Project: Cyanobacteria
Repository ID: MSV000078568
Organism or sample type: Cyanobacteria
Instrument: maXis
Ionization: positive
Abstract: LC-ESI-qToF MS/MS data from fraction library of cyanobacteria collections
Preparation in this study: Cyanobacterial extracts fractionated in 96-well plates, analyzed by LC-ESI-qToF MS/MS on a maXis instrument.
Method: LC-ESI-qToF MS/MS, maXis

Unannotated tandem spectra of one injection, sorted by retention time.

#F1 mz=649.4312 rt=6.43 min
strong (>30%): 207.0979 337.2353
medium (5-30%): 148.0483 208.0999 236.1318 245.2249 319.2266 335.1897 338.2341 339.2451 353.1985 371.2032 507.3281
weak (<5%): 121.0958 125.1015 149.0951 209.0537 215.0590 219.2148 249.1521 342.2486 449.1802 507.2967 632.4399

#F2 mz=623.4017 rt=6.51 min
strong (>30%): 323.1983 341.2084
medium (5-30%): 125.1015 133.1018 155.1126 163.1133 173.1319 211.0659 255.2108 256.2115 313.1815 320.1893 320.2225 322.2431 323.2419 324.2025 325.1981 329.1960 331.2010 335.1886 339.1634 342.2145 343.2203 375.1830 470.2939 470.7956 471.2407
weak (<5%): 229.0715

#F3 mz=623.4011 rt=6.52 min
strong (>30%): 323.1982 341.2115 342.2117
medium (5-30%): 133.1027 149.0951 186.1359 247.0842 301.2186 307.1924 318.7055 321.2083 324.2019 329.6999 333.1530 336.1824 339.1595 353.2000 357.1683 393.1968 406.7472 470.2909 470.7972 471.3038 479.7972 563.0218 603.4302 620.3939 620.8968

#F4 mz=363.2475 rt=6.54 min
strong (>30%): 341.2085 363.2512
medium (5-30%): 117.0720 133.1004 157.1051 168.0414 175.0772 185.1360 211.1172 229.1266 245.0046 253.2571 274.1485 274.6992 286.3110 300.6939 307.7026 315.1205 320.1938 321.2268 323.1381 323.2002 325.2007 329.1950 339.1650 342.2160 355.0261 361.2354

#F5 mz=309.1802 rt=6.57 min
strong (>30%): 309.1814
medium (5-30%): 104.9751 123.1149 153.0203 164.0732 169.1030 193.0942 197.0163 209.0914 218.0791 228.0547 256.1757 276.1253 279.0967 286.1096 288.1669 306.1570 306.6849 307.1658 307.2039 307.2550
weak (<5%): 143.0827 148.1188 158.9035 229.0687 251.1230 293.1379

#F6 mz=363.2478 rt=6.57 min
strong (>30%): 363.2494
medium (5-30%): 134.9406 151.1108 161.0938 177.1237 179.1053 183.1139 191.1850 211.0675 223.1371 225.0469 230.0951 233.1159 237.1088 271.1637 277.0190 297.2071 306.1814 314.1876 318.2436 323.1982 324.2029 328.1873 328.2449 329.6998 335.0738 361.2016 361.2343

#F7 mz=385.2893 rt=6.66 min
strong (>30%): 385.2911
medium (5-30%): 100.0784 165.0259 173.0814 180.0793 200.1469 202.1568 209.1035 235.0635 246.9525 253.8973 255.0944 268.9761 270.2213 272.3192 275.1083 281.9342 286.3123 293.0875 298.9156 318.8625 319.3033 335.1876 336.3437 343.1378 344.9838 365.2124 375.1919

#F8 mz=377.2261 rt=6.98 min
strong (>30%): 377.2312
medium (5-30%): 95.0518 158.9590 179.0763 207.1049 218.9327 223.1315 223.1732 225.1309 249.1456 269.2208 278.8345 279.1624 281.0958 297.2350 299.7005 310.3790 316.9920 317.8501 325.2558 333.9350 334.8777 335.2001 335.2370 356.2267 358.1227 375.2005 375.2650

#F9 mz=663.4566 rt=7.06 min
strong (>30%): 663.4645
medium (5-30%): 158.9640 178.1160 179.1029 256.0041 285.8374 334.0113 337.2419 341.1746 344.2149 347.2354 349.2813 358.2003 359.1717 359.2326 363.2065 363.2516 364.2504 375.1734 376.3152 439.2440 475.9327 501.5837 584.2200 585.4137 622.0883 637.1505 660.5419

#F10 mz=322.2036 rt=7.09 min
strong (>30%): 107.0821 147.1178 151.1207 171.0729 177.1027 191.1714 198.7861 200.1185 207.1385 209.1175 225.9139 241.2027 247.1429 253.1269 257.2250 260.1028 262.1867 277.1902 281.0689 287.2523 288.9922 293.1348 299.1295 301.1803 305.2443 317.1524 320.2531 322.2077

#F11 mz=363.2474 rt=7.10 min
strong (>30%): 363.2502
medium (5-30%): 325.2155
weak (<5%): 125.0926 148.1211 157.0946 158.9627 180.8728 200.1519 213.9223 217.1540 220.8328 226.9505 233.1229 237.1331 251.1354 265.2118 280.2215 294.1472 316.1908 320.2169 320.8869 321.2578 331.2191 345.1786 345.2341 347.2154 361.2015 361.2343

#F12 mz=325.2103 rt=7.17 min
strong (>30%): 325.2143
medium (5-30%): 97.9945 131.0821 139.0359 255.3133 280.9754 283.1816 303.2840 322.0579 323.1961 323.2385
weak (<5%): 123.1150 147.1153 157.0998 166.1321 173.0654 176.9861 187.9379 213.1577 226.0754 254.1158 260.0643 265.1603 281.1756 281.9337 286.1031 286.3134 295.9699
